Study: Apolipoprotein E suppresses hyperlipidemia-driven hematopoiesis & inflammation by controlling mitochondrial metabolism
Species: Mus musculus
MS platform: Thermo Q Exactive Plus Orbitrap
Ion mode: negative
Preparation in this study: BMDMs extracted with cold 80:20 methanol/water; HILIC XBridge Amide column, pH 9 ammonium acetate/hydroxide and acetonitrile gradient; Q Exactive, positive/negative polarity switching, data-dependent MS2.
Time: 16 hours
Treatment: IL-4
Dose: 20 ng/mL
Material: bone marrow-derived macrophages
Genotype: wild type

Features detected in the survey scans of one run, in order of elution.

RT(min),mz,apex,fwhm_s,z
12.62,176.9172,6.6e5,8,-
12.62,405.9641,2.7e5,7,-
12.62,427.9458,2.1e5,7,-
12.62,96.9647,1.9e5,8,-
12.62,253.0392,1.2e5,12,-
12.62,246.9768,1.1e5,10,-
12.62,79.9575,1.1e5,8,-
12.62,198.9193,7.8e4,7,-
12.64,329.9785,1.3e6,8,-
12.64,289.9857,5.7e5,8,-
12.64,96.9636,5.4e5,8,-
12.64,96.9241,3.1e5,12,-
12.64,351.9604,2.8e5,10,-
12.64,96.9954,2.6e5,12,-
12.64,96.9856,2.4e5,12,-
12.64,345.9525,2.2e5,8,-
12.64,96.9557,2.2e5,12,-
12.64,198.9087,2.0e5,8,-
12.64,96.9335,1.3e5,15,-
12.64,449.9279,1.1e5,7,-
12.64,367.9346,1.1e5,8,-
12.64,243.0148,9.0e4,8,-
12.67,176.9267,5.6e5,8,-
12.67,519.0319,4.1e5,7,-
12.67,272.9925,3.4e5,7,-
12.67,287.0082,3.4e5,7,-
12.67,541.0138,2.1e5,7,-
12.67,60.9931,1.9e5,20,-
12.67,269.0339,1.3e5,15,-
12.67,562.9974,8.5e4,7,-
12.67,96.9658,7.0e4,10,-
12.70,211.0259,8.2e5,10,-
12.70,654.0857,3.5e5,10,-
12.70,175.0150,2.5e5,12,-
12.70,209.7131,2.3e5,10,3
12.70,174.7852,2.2e5,10,-
12.70,175.0873,2.1e5,12,-
12.70,210.1107,2.0e5,7,-
12.70,198.9585,1.4e5,8,-
12.70,311.9771,1.1e5,10,-
